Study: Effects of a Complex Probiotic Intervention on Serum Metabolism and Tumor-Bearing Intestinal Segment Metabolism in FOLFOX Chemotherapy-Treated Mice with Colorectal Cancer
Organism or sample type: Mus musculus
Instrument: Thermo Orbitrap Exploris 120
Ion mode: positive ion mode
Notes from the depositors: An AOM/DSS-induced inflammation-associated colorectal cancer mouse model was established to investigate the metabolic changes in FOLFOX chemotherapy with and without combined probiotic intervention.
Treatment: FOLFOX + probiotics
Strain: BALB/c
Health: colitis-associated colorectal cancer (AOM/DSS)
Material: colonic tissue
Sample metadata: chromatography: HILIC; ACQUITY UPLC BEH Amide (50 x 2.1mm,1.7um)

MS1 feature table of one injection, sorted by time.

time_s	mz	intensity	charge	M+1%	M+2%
194	121.105	1.6e6	1	8	-
194	230.186	1.4e6	1	11	-
194	140.002	9.9e5	-	-	-
194	145.108	8.6e5	-	-	-
194	97.076	8.1e5	-	-	-
194	216.123	6.8e5	-	-	-
194	156.149	5.7e5	-	-	-
194	206.102	4.9e5	-	-	-
194	274.274	4.7e5	-	-	-
194	216.868	3.7e5	-	-	-
194	150.058	3.0e5	-	-	-
194	157.061	2.5e5	-	-	-
194	190.097	2.3e5	-	-	-
194	85.076	2.3e5	-	-	-
194	106.086	2.2e5	-	-	-
195	147.076	2.2e6	-	-	-
195	74.096	1.1e6	1	5	-
195	88.112	3.7e5	-	-	-
195	152.070	3.3e5	-	-	-
195	74.071	3.0e5	-	-	-
195	222.988	2.9e5	-	-	-
195	111.055	2.5e5	-	-	-
195	160.901	3.3e6	-	-	-
195	171.149	9.1e5	1	10	-
195	144.982	8.5e5	-	-	-
195	215.139	5.9e5	-	-	-
195	162.899	5.2e5	-	-	-
195	320.163	5.1e5	-	-	-
195	146.980	4.1e5	-	-	-
195	124.024	4.1e5	-	-	-
195	160.108	2.7e5	-	-	-
195	128.082	2.4e5	-	-	-
195	140.118	2.4e5	-	-	-
196	72.081	1.6e6	1	5	-
196	89.107	1.2e6	-	-	-
196	128.070	1.0e6	-	-	-
196	288.203	1.0e6	-	-	-
196	292.175	8.7e5	-	-	-
196	213.123	6.7e5	-	-	-
196	282.839	4.1e5	-	-	-
196	258.145	4.0e5	-	-	-
196	84.081	3.9e5	-	-	-
196	136.062	3.6e5	-	-	-
196	99.092	3.2e5	-	-	-
196	156.077	2.3e5	-	-	-
196	310.176	2.2e5	-	-	-
197	276.166	2.5e6	1	10	-
197	232.165	2.1e6	-	-	-
197	78.956	1.1e6	-	-	-
197	151.625	6.1e5	2	18	-
197	182.092	5.9e5	-	-	-
197	202.191	5.8e5	-	-	-
197	86.096	5.3e5	-	-	-
197	357.224	4.0e5	-	-	-
197	270.121	3.6e5	-	-	-
197	177.087	3.1e5	-	-	-
197	203.150	2.6e5	-	-	-
197	157.083	2.5e5	-	-	-
197	331.209	2.4e5	-	-	-
197	269.160	2.4e5	-	-	-
197	258.110	2.2e5	-	-	-
198	144.927	2.3e6	-	-	-
198	116.082	1.2e6	-	-	-
198	188.128	7.6e5	-	-	-
198	203.139	5.5e5	-	-	-
198	99.055	3.3e5	-	-	-
198	256.014	2.4e6	-	-	-
198	345.947	2.3e6	-	-	-
198	361.979	2.2e6	-	-	-
198	279.975	2.2e6	-	-	-
198	403.988	2.2e6	-	-	-
198	380.874	1.9e6	-	-	-
198	254.147	1.7e6	-	-	-
198	202.969	1.4e6	-	-	-
198	446.846	1.3e6	-	-	-
198	174.011	9.9e5	-	-	-
198	242.962	6.5e5	-	-	-
198	120.966	3.7e5	-	-	-
198	266.923	3.7e5	-	-	-
199	438.916	3.1e6	-	-	-
199	380.027	2.8e6	-	-	-
199	284.972	2.7e6	-	-	-
199	520.919	2.5e6	1	38	-
199	376.942	2.2e6	-	-	-
199	462.031	2.1e6	-	-	-
199	586.891	2.1e6	-	-	-
199	504.888	2.0e6	-	-	-
199	624.930	1.9e6	-	-	-
199	542.927	1.6e6	-	-	-
199	366.975	1.3e6	-	-	-
199	564.909	1.2e6	-	-	-
199	460.924	1.1e6	-	-	-
199	648.891	1.1e6	-	-	-
199	448.978	9.5e5	-	-	-
199	591.953	9.4e5	-	-	-
199	730.894	9.4e5	-	-	-
199	492.908	9.1e5	-	-	-
199	520.945	9.1e5	-	-	-
199	626.910	8.8e5	-	-	-
199	308.933	8.2e5	-	-	-
199	533.910	8.2e5	-	-	-
199	228.022	7.5e5	-	-	-
199	544.906	6.9e5	-	-	-
199	673.958	6.8e5	-	-	-
199	874.897	6.7e5	-	-	-
199	294.938	6.5e5	-	-	-
199	708.914	6.3e5	-	-	-
199	443.981	6.3e5	-	-	-
199	812.897	5.7e5	-	-	-
199	390.937	5.5e5	-	-	-
199	468.947	5.5e5	-	-	-
199	732.874	5.4e5	-	-	-
199	610.853	5.2e5	-	-	-
199	790.915	4.9e5	-	-	-
199	90.977	4.8e5	-	-	-
199	135.003	4.5e5	-	-	-
199	172.979	4.5e5	-	-	-
199	670.873	4.2e5	-	-	-
199	734.851	4.1e5	-	-	-
199	271.973	3.8e5	-	-	-
199	604.926	3.6e5	-	-	-
199	814.876	3.5e5	-	-	-
199	626.883	3.0e5	-	-	-
199	692.858	2.6e5	-	-	-
200	784.978	3.2e6	-	-	-
200	578.961	2.9e6	-	-	-
200	726.936	2.9e6	-	-	-
200	458.945	2.6e6	-	-	-
200	761.017	2.5e6	-	-	-
200	704.953	2.1e6	-	-	-
200	808.939	2.1e6	-	-	-
200	518.966	1.9e6	-	-	-
200	646.912	1.9e6	-	-	-
200	509.948	1.9e6	-	-	-
200	472.997	1.9e6	-	-	-
200	390.994	1.8e6	-	-	-
200	728.914	1.8e6	-	-	-
200	254.982	1.6e6	-	-	-
200	786.956	1.5e6	-	-	-
200	287.070	1.5e6	-	-	-
200	706.933	1.4e6	-	-	-
200	774.024	1.4e6	-	-	-
200	668.894	1.4e6	-	-	-
200	810.917	1.3e6	-	-	-
200	146.019	1.3e6	-	-	-
200	602.922	1.3e6	-	-	-
200	750.897	1.2e6	-	-	-
200	660.964	1.1e6	-	-	-
200	788.934	6.6e5	-	-	-
200	270.978	6.6e5	-	-	-
200	872.918	5.8e5	-	-	-
200	684.925	4.5e5	-	-	-
200	710.890	4.4e5	-	-	-
200	752.876	4.2e5	-	-	-
200	792.893	3.6e5	-	-	-
200	336.986	3.4e5	-	-	-
200	299.009	3.0e5	-	-	-
200	530.982	2.9e5	-	-	-
200	404.001	3.3e6	-	-	-
200	551.975	3.1e6	-	-	-
200	155.056	2.6e6	-	-	-
200	692.020	2.3e6	-	-	-
200	177.038	2.2e6	-	-	-
200	529.993	1.7e6	-	-	-
200	369.085	1.5e6	-	-	-
200	469.972	1.5e6	-	-	-
200	144.985	1.4e6	-	-	-
200	633.979	1.4e6	-	-	-
200	435.056	1.4e6	-	-	-
200	486.005	1.3e6	-	-	-
200	447.990	1.2e6	-	-	-
200	192.014	1.1e6	-	-	-
200	693.998	1.1e6	-	-	-
200	611.996	1.0e6	-	-	-
200	715.982	9.6e5	-	-	-
200	137.045	6.4e5	-	-	-
200	717.960	5.3e5	-	-	-
200	613.976	5.1e5	-	-	-
200	172.030	5.1e5	-	-	-
200	575.936	4.8e5	-	-	-
200	593.971	4.6e5	-	-	-
200	198.023	3.5e5	-	-	-
200	657.942	3.1e5	-	-	-
200	106.971	3.0e5	-	-	-
201	387.969	2.4e6	-	-	-
201	328.035	1.8e6	-	-	-
201	246.032	1.0e6	-	-	-
201	449.969	8.7e5	-	-	-
201	410.038	8.4e5	-	-	-
201	365.987	7.1e5	-	-	-
201	106.996	6.5e5	-	-	-
201	531.973	6.5e5	-	-	-
201	471.951	5.2e5	-	-	-
201	268.014	4.6e5	-	-	-
201	697.957	4.5e5	-	-	-
201	553.955	4.3e5	-	-	-
201	105.001	3.7e5	-	-	-
201	816.854	2.8e5	-	-	-
202	210.956	3.2e6	-	-	-
202	133.074	2.9e6	-	-	-
202	482.907	8.5e5	-	-	-
202	378.921	5.2e5	-	-	-
202	511.970	5.0e5	-	-	-
202	595.952	4.5e5	-	-	-
202	427.962	4.5e5	-	-	-
202	484.885	8.3e5	-	-	-
202	309.986	6.3e5	-	-	-
202	493.934	5.6e5	-	-	-
202	544.881	5.5e5	-	-	-
202	588.871	4.8e5	-	-	-
202	533.952	4.2e5	-	-	-
202	617.934	3.6e5	-	-	-
202	337.146	3.3e5	-	-	-
202	439.920	3.0e5	-	-	-
202	198.069	2.9e5	-	-	-
202	679.934	2.5e5	-	-	-
203	318.900	2.1e6	-	-	-
203	462.878	1.3e6	-	-	-
203	462.903	1.2e6	-	-	-
203	546.886	9.1e5	-	-	-
203	628.889	8.3e5	-	-	-
203	528.849	7.9e5	-	-	-
203	590.850	7.6e5	-	-	-
203	630.868	7.6e5	-	-	-
203	614.811	7.2e5	-	-	-
203	524.904	7.2e5	-	-	-
203	296.918	7.0e5	-	-	-
203	566.889	6.9e5	-	-	-
203	522.925	6.6e5	-	-	-
203	760.793	6.4e5	-	-	-
203	125.021	6.3e5	-	-	-
203	380.899	5.9e5	-	-	-
203	506.867	5.8e5	-	-	-
203	698.795	5.6e5	-	-	-
203	650.871	5.3e5	-	-	-
203	672.852	4.9e5	-	-	-
203	208.938	4.5e5	-	-	-
203	118.061	4.2e5	-	-	-
203	758.814	4.2e5	-	-	-
203	269.993	3.8e5	-	-	-
203	1136.741	3.4e5	-	-	-
203	608.887	2.9e5	-	-	-
203	844.775	2.8e5	-	-	-
203	424.864	2.4e6	-	-	-
203	446.846	2.4e6	1	8	-
203	402.882	2.4e6	-	-	-
203	400.903	2.1e6	-	-	-
203	486.865	2.1e6	-	-	-
203	654.829	2.0e6	1	10	-
203	570.847	1.9e6	1	12	-
203	632.847	1.6e6	1	13	-
203	548.865	1.4e6	-	-	-
203	592.829	1.2e6	-	-	-
203	266.098	1.2e6	-	-	-
203	508.846	1.2e6	-	-	-
203	464.882	1.1e6	-	-	-
203	345.199	1.0e6	-	-	-
203	676.811	1.0e6	-	-	-
203	738.810	8.6e5	-	-	-
203	652.849	8.5e5	-	-	-
203	486.840	8.3e5	-	-	-
203	884.792	8.2e5	-	-	-
203	822.793	7.8e5	-	-	-
203	800.810	7.7e5	-	-	-
203	882.815	6.8e5	-	-	-
203	530.828	6.8e5	-	-	-
203	798.833	6.2e5	-	-	-
203	552.811	5.7e5	-	-	-
203	252.928	5.7e5	-	-	-
203	906.775	5.6e5	-	-	-
203	411.010	5.0e5	-	-	-
203	736.832	4.9e5	-	-	-
203	674.833	4.8e5	-	-	-
203	926.783	4.2e5	-	-	-
203	714.851	4.1e5	-	-	-
203	1074.739	3.8e5	-	-	-
203	636.792	3.7e5	-	-	-
203	780.798	3.5e5	-	-	-
203	344.984	3.4e5	-	-	-
203	426.987	3.4e5	-	-	-
203	568.842	3.2e5	-	-	-
203	928.758	3.0e5	-	-	-
203	904.796	3.0e5	-	-	-
203	796.852	2.9e5	-	-	-
203	438.859	2.7e5	-	-	-
203	634.815	2.4e5	-	-	-
204	716.829	1.1e6	1	26	-
204	329.007	7.6e5	-	-	-
204	968.776	7.4e5	-	-	-
204	568.868	5.2e5	-	-	-
204	358.892	5.0e5	-	-	-
204	391.989	3.1e5	-	-	-
204	658.775	2.8e5	-	-	-
204	948.762	2.7e5	-	-	-
204	441.891	2.5e5	-	-	-
205	526.883	1.2e6	-	-	-
205	694.847	6.1e5	-	-	-
205	1052.757	5.5e5	-	-	-
205	782.775	5.2e5	-	-	-
205	990.759	5.1e5	-	-	-
205	778.829	3.8e5	-	-	-
205	712.871	3.2e5	-	-	-
205	966.796	3.0e5	-	-	-
205	295.934	2.5e5	-	-	-
205	419.138	2.3e5	-	-	-
205	290.884	6.9e5	-	-	-
205	262.982	6.2e5	-	-	-
205	247.004	4.8e5	-	-	-
205	359.888	4.5e5	-	-	-
205	203.139	4.1e5	-	-	-
205	356.856	4.1e5	-	-	-
205	332.895	4.0e5	-	-	-
205	375.957	3.5e5	-	-	-
205	335.927	3.0e5	-	-	-
205	425.859	2.3e5	-	-	-
206	250.892	7.1e5	-	-	-
206	319.895	6.7e5	-	-	-
207	204.123	1.3e6	-	-	-
207	144.102	1.0e6	-	-	-
207	667.861	2.7e5	-	-	-
207	729.861	2.6e5	-	-	-
207	583.878	2.4e5	-	-	-
207	331.932	2.0e6	-	-	-
207	265.960	1.2e6	-	-	-
207	246.156	1.1e6	-	-	-
207	371.924	1.1e6	-	-	-
207	307.970	9.8e5	-	-	-
207	347.963	9.0e5	-	-	-
207	437.896	8.9e5	-	-	-
207	413.935	7.1e5	-	-	-
207	132.083	7.0e5	-	-	-
207	288.203	6.9e5	-	-	-
207	132.071	5.7e5	-	-	-
207	202.006	4.5e5	-	-	-
207	453.927	3.9e5	-	-	-
207	477.888	3.7e5	-	-	-
207	415.914	3.6e5	-	-	-
207	389.974	3.3e5	-	-	-
207	159.996	3.2e5	-	-	-
207	539.915	3.0e5	-	-	-
207	499.896	2.9e5	-	-	-
207	241.999	2.8e5	-	-	-
207	210.133	2.8e5	-	-	-
207	519.899	2.5e5	-	-	-
207	495.938	2.2e5	-	-	-
207	174.148	2.2e5	-	-	-
208	116.082	2.0e6	-	-	-
208	132.070	9.5e5	-	-	-
208	129.066	9.1e5	-	-	-
208	132.081	6.0e5	-	-	-
208	76.039	6.0e5	-	-	-
208	332.193	5.0e5	-	-	-
208	132.085	3.5e5	-	-	-
208	248.149	2.9e5	-	-	-
208	225.967	2.6e5	-	-	-
208	132.066	2.5e5	-	-	-
208	148.096	2.4e5	-	-	-
208	239.150	2.2e5	-	-	-
209	126.102	2.3e6	-	-	-
209	190.144	1.8e6	1	10	-
209	99.055	1.6e6	-	-	-
209	130.097	7.5e5	-	-	-
209	176.103	7.5e5	-	-	-
209	125.082	7.4e5	-	-	-
209	85.132	6.7e5	-	-	-
209	246.119	3.2e5	-	-	-
209	188.176	2.6e6	-	-	-
209	156.149	5.2e5	-	-	-
209	160.097	5.0e5	-	-	-
209	464.262	3.3e5	-	-	-
209	119.118	3.0e5	-	-	-
209	184.920	2.8e5	-	-	-
209	104.065	2.8e5	-	-	-
210	244.129	3.2e6	1	10	-
210	83.060	2.1e6	-	-	-
210	246.108	1.2e6	-	-	-
210	166.053	6.8e5	-	-	-
210	212.974	5.8e5	-	-	-
210	190.993	5.1e5	-	-	-
210	102.066	4.4e5	-	-	-
210	367.143	3.9e5	-	-	-
210	70.065	3.0e5	-	-	-
210	220.092	2.9e5	-	-	-
210	84.081	2.8e5	-	-	-
210	253.924	2.4e5	-	-	-
211	146.165	2.8e6	1	8	-
211	120.065	1.8e6	-	-	-
211	72.081	1.8e6	1	5	-
211	206.048	1.5e6	-	-	-
211	89.107	1.2e6	-	-	-
211	178.107	1.2e6	-	-	-
211	142.134	8.2e5	-	-	-
211	230.124	6.6e5	-	-	-
211	275.135	4.5e5	-	-	-
211	384.150	4.4e5	-	-	-
211	270.156	3.8e5	-	-	-
211	74.060	2.7e5	-	-	-
211	157.083	2.7e5	-	-	-
211	276.167	2.5e5	-	-	-
211	230.113	2.5e6	1	10	-
